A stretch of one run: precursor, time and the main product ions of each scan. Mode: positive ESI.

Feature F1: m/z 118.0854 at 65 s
117.090:23 117.965:29 118.036:29 118.086:100

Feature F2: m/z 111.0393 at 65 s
79.017:41 84.075:39 87.003:35 88.019:15 95.008:30
99.013:100 99.129:15 108.893:15

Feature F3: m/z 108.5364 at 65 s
87.004:100 90.945:30 96.008:89 98.012:38

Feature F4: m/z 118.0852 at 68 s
96.007:39 118.089:100

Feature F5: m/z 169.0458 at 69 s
100.081:46 109.027:51 124.909:100 125.049:21 134.014:64
139.979:35 144.957:46 144.998:42 158.968:50

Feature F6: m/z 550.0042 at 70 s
133.975:30 175.991:42 269.060:34 338.982:27 358.974:43
365.147:32 370.048:47 387.985:36 494.150:45 515.476:34
525.973:26 526.996:53 527.484:100 538.507:55

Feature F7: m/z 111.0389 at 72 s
79.017:23 87.004:70 88.021:100 88.902:8 90.007:32
99.012:56 100.030:8 108.017:26

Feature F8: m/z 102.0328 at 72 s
79.020:39 88.021:100 91.026:44

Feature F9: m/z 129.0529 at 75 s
82.067:58 86.022:55 88.073:50 109.027:41 111.045:84
129.051:100

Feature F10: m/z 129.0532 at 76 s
101.057:29 105.044:27 106.032:57 111.044:100 112.048:37
113.064:36 116.054:5 129.056:76

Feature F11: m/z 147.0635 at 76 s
86.064:57 86.081:62 101.059:57 105.050:32 107.064:38
111.042:39 124.035:58 129.021:43 129.052:100 130.058:39
147.062:18

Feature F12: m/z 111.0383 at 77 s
79.026:16 87.004:100 91.038:66 97.031:66 99.012:84
100.028:19

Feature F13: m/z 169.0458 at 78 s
95.073:24 95.088:25 126.065:30 128.099:25 151.025:22
151.093:22 151.118:21 151.947:25 154.057:17 169.045:100

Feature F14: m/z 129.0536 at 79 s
86.035:100 111.044:93 113.070:90 127.028:36 129.051:57

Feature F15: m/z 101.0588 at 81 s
79.017:31 88.022:86 97.029:49 101.060:100

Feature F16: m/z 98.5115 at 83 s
87.000:100 88.019:18 96.005:93

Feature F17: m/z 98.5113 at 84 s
79.017:63 87.004:100 88.022:56 96.009:39

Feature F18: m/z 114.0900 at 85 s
96.079:13 114.093:100

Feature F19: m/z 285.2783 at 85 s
103.069:36 116.068:52 131.105:14 139.110:31 153.017:15
153.187:21 191.161:32 227.076:30 229.208:25 243.227:24
261.230:23 277.158:56 283.311:29 285.274:100

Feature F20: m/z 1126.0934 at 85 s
188.072:39 189.077:27 205.095:100 206.099:17 212.087:22
232.043:20 454.933:18 471.857:21 771.795:20 828.261:26
858.133:23 922.007:37 943.991:19 1041.189:18

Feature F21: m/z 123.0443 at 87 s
79.021:82 82.024:95 88.022:100 90.968:26 91.027:100
91.102:15 97.028:86 100.032:75 101.859:25 102.030:69
104.005:86

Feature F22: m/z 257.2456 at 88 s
81.071:35 97.062:30 103.077:56 116.965:38 129.091:35
135.121:40 187.169:37 196.112:37 239.152:46 257.244:100

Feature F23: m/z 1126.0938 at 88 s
161.081:27 172.094:19 188.068:54 189.067:21 205.095:100
383.122:23 448.877:26 566.017:21 677.955:33 776.346:21
922.007:40 1000.245:21 1039.901:19 1086.956:21

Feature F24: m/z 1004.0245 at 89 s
502.791:31 575.863:24 580.131:25 632.885:26 690.607:24
741.772:24 771.993:23 778.458:37 807.782:29 831.784:28
843.936:34 906.765:31 943.994:100 944.999:24

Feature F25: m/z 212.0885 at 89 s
126.091:44 130.085:39 163.037:53 165.066:66 169.119:60
189.020:19 194.945:50 195.122:17 212.085:100

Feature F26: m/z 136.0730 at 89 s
74.950:41 92.019:44 117.959:30 118.945:26 136.075:100

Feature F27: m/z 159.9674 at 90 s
84.959:24 97.966:50 117.023:38 118.086:27 125.062:28
137.994:26 141.092:28 141.956:26 142.959:22 142.980:27
144.023:28 148.032:27 152.045:37 159.968:100

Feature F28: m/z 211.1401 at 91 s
84.958:52 89.057:56 117.090:67 125.986:45 128.981:56
130.085:100 165.107:50 175.083:39 176.100:48 187.967:33
194.939:70 195.003:22 195.117:32 211.138:51

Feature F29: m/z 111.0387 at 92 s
79.016:36 79.022:48 80.018:61 87.004:100 87.995:18
88.023:53 90.005:98 93.048:43 96.009:63 97.007:58
97.028:64 97.933:34 99.016:48 111.038:52

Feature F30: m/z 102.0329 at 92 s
79.017:41 84.958:18 87.997:16 88.021:100 91.968:14
97.029:43 100.034:44

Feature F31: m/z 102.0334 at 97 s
79.016:52 84.957:16 88.021:100 90.022:34 97.031:27
99.875:8

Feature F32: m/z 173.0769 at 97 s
86.981:21 109.098:19 113.024:36 114.089:100 125.984:31
130.982:28 131.926:34 131.951:40 145.137:44 149.944:23
150.015:42 155.068:38 156.067:30 173.079:49

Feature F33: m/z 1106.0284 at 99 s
83.017:38 181.081:24 182.080:25 183.097:100 679.405:24
680.333:36 756.939:23 833.011:25 858.710:31 863.669:28
877.894:29 905.826:35 943.987:30 955.810:25

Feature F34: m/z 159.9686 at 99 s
97.062:27 97.965:25 113.020:22 141.957:26 142.954:6
148.880:12 150.954:20 151.147:3 154.912:31 159.966:100

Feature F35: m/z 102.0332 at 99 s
79.018:62 84.958:40 88.023:100 89.027:60

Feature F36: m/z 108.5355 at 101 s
86.007:78 87.004:99 91.947:100 98.018:82

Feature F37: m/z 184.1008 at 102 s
97.967:28 113.960:47 114.092:41 123.080:38 124.073:35
125.058:32 141.956:40 142.957:38 143.961:27 147.945:38
148.977:28 156.144:36 159.968:100 160.970:27

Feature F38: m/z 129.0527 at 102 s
97.987:77 98.016:100 110.009:93 111.965:44 118.043:36
129.056:87

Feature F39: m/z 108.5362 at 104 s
86.005:100 90.953:97 96.009:33 97.032:74 98.010:76
100.018:19

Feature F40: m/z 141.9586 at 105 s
82.024:100 97.099:43 107.085:50 120.025:34 121.023:47
122.972:54 125.096:73

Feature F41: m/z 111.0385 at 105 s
79.018:90 84.027:74 87.004:100 96.009:79 97.027:30
99.026:84 100.131:61

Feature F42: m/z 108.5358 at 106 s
87.001:18 89.503:22 97.515:21 98.000:25 98.235:7
98.511:100 98.643:6 99.400:4

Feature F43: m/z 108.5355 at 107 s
77.001:83 77.041:21 77.081:22 87.002:63 90.949:46
96.008:71 98.016:100 99.014:90

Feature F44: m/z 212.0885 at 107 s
130.087:100 147.986:25 152.968:54 156.922:46 169.955:64
175.125:45 184.932:50 194.953:42 195.131:85

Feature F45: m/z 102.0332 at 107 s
79.018:100 88.022:37 97.029:69 100.038:34

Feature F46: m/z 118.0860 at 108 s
113.964:28 115.968:28 118.084:100

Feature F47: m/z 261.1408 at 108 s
84.044:30 86.096:30 130.046:32 132.102:32 134.046:27
144.080:30 147.042:31 180.023:28 198.111:28 244.118:35
244.155:34 245.097:36 255.119:35 261.139:100

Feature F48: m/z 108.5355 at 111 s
81.035:54 86.003:39 87.004:100 93.054:14 97.882:32
98.016:28 98.852:16 99.012:80

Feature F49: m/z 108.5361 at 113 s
78.999:37 87.006:35 96.009:100 99.950:37 107.023:46

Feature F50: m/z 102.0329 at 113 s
79.018:85 88.023:100 88.286:8 88.344:12 90.525:55
99.529:88

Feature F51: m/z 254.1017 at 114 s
83.001:40 123.078:40 129.096:53 143.104:38 143.990:31
172.095:100 193.078:34 194.085:42 195.064:39 205.011:33
208.096:42 219.137:47 231.937:40 254.103:69

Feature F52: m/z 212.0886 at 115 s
112.012:22 121.069:22 125.989:25 130.087:41 136.114:17
143.997:14 151.098:16 168.995:14 170.962:22 171.988:25
189.997:17 193.015:17 195.121:15 212.087:100

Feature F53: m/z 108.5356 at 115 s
87.000:71 90.949:83 97.027:95 98.018:100

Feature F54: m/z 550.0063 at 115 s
115.962:47 115.983:45 120.082:56 133.972:81 159.086:40
186.077:34 257.953:40 332.951:33 338.956:31 495.309:32
519.991:41 527.000:100 538.533:37 538.997:47

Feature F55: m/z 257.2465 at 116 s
89.058:61 95.088:40 97.060:41 107.085:55 109.096:36
118.093:42 125.096:37 133.084:87 133.104:56 151.096:52
165.169:35 195.121:53 239.145:100 257.250:52

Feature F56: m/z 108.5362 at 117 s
87.002:28 89.005:76 96.005:72 96.974:82 98.016:100

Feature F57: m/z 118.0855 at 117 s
82.012:26 99.003:27 100.050:29 100.952:36 118.084:100

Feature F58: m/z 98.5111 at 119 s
87.002:100 88.021:96

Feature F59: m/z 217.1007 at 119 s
99.046:60 120.082:30 129.103:54 138.032:53 144.080:100
145.080:39 147.967:50 165.054:39 170.116:40 183.096:38
183.114:37 191.010:31 201.108:40 213.166:40

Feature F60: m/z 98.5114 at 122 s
88.024:100

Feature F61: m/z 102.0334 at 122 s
79.017:42 88.022:100 91.029:23 92.040:37 97.025:85
100.034:33

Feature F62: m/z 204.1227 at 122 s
99.030:37 116.963:43 117.954:18 120.080:37 130.084:100
139.984:37 144.002:47 144.107:58 159.963:47 162.997:38
164.003:31 180.018:12 181.006:49 184.970:35

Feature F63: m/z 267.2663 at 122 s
83.021:61 95.088:76 110.059:100 128.949:92 152.062:62
160.033:64 187.123:61 190.096:80 195.056:57 235.111:84
242.995:57 244.886:62 248.038:62 249.245:70

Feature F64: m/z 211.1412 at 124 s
114.090:79 125.853:88 130.084:65 134.987:43 143.078:77
149.057:58 162.011:65 168.040:56 175.146:68 187.958:64
189.964:69 193.021:52 197.155:100 211.145:78

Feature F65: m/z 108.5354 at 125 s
87.004:94 90.947:100 90.981:30 99.036:25 100.028:72

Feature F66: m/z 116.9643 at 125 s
98.955:62 116.966:100

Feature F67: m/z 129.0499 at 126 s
84.042:69 88.027:93 110.024:100 111.073:56 111.136:37
129.048:82

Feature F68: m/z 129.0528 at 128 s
98.014:41 101.022:53 106.036:54 118.036:56 129.050:100

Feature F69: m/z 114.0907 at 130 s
85.029:31 90.951:24 114.089:100

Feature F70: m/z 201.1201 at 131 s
98.975:50 116.976:55 123.078:52 139.076:55 140.107:90
140.128:46 141.106:53 141.957:82 158.114:61 159.969:54
166.087:100 177.978:50 183.139:55 194.099:61

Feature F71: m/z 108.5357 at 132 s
86.007:100 87.001:86 96.009:68 98.012:80 100.096:55

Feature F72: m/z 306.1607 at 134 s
95.049:42 113.057:33 123.043:30 164.095:33 169.176:41
170.853:28 185.013:30 187.142:25 259.059:32 266.880:36
269.243:33 285.141:50 287.081:29 306.158:100

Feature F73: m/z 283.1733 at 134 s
89.058:33 97.103:20 102.062:19 103.075:27 111.023:33
111.117:33 130.048:24 131.050:22 133.085:44 177.106:23
202.984:26 265.249:30 270.896:20 283.169:100

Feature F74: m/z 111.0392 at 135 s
79.017:40 88.021:50 91.029:40 94.980:47 97.029:43
99.015:100 102.032:48

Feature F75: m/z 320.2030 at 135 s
107.019:88 133.104:56 158.909:64 180.092:46 187.101:53
188.114:51 201.110:96 202.109:53 275.126:67 277.079:49
291.073:52 306.768:46 318.185:46 320.205:100

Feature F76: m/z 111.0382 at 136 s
87.003:100 88.025:47 89.020:56 90.007:49 91.027:52
99.013:91 100.032:38 101.012:51

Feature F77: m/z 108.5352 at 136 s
87.535:34 89.505:29 90.298:17 91.507:13 97.029:20
97.515:91 98.014:38 98.511:100 99.011:32

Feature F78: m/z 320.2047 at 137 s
86.096:20 137.081:16 159.119:24 167.034:20 194.055:14
201.111:42 239.078:16 252.156:22 256.070:14 257.226:14
258.250:17 262.987:17 264.078:28 320.209:100

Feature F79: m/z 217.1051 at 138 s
100.034:30 101.056:24 115.060:36 116.004:48 153.057:37
158.080:30 158.118:24 161.948:5 176.974:33 184.119:40
191.010:65 194.939:42 197.133:23 217.105:100

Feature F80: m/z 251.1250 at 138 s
77.057:90 134.964:88 151.991:50 154.986:90 167.031:100
173.077:88 191.939:80 194.998:88 202.087:90 205.014:90
208.886:80 211.012:73 217.105:62 225.038:77

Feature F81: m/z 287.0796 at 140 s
97.007:29 118.095:32 124.976:30 144.107:40 153.022:30
153.170:28 157.124:34 177.065:100 178.064:32 233.116:30
262.131:37 271.132:28 285.271:46 287.082:92

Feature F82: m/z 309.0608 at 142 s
120.078:20 133.003:18 141.016:19 154.840:18 169.041:17
174.101:21 191.026:19 238.080:17 253.079:23 262.143:17
266.049:19 266.990:17 267.055:19 309.062:100

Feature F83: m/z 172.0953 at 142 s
87.045:51 152.035:34 167.950:31 172.096:100

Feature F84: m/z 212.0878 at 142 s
89.055:55 98.983:30 111.116:46 123.078:45 130.084:100
138.123:34 162.074:50 169.991:31 177.003:30 183.147:35
194.947:36 195.117:75 195.136:72 196.084:27

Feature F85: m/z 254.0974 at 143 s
87.043:58 111.075:18 119.084:15 163.144:16 167.067:13
172.095:100 173.096:32 184.956:13 186.112:17 193.092:15
194.071:17 225.005:18 239.146:18 254.099:49

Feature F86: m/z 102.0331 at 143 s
79.018:62 88.021:97 90.527:100 97.029:56 99.531:58

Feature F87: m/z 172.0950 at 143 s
87.044:86 88.049:77 115.004:22 125.062:100 125.091:70
131.973:84 143.992:79 148.052:89 154.091:69

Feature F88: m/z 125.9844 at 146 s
81.032:100 124.088:94

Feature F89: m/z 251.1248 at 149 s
85.080:44 97.101:37 104.936:31 111.115:38 117.088:32
127.073:33 168.954:24 168.997:25 191.018:23 209.001:46
233.231:29 235.130:16 243.122:50 251.121:100

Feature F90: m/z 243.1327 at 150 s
83.020:33 132.103:29 141.085:26 183.101:29 184.065:29
185.016:33 196.998:35 197.123:100 204.053:25 217.131:25
223.062:34 225.125:33 225.151:30 243.131:77

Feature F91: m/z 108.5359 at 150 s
87.002:45 90.947:34 96.009:39 97.027:62 98.016:100
106.034:48

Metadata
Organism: Homo sapiens
Instrument: maXis
Material: skin swab, Arm
Treatment: personal products before study
Time: week 0
Method: C18 positive ESI, maXis Q-TOF
Clinical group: healthy
Study: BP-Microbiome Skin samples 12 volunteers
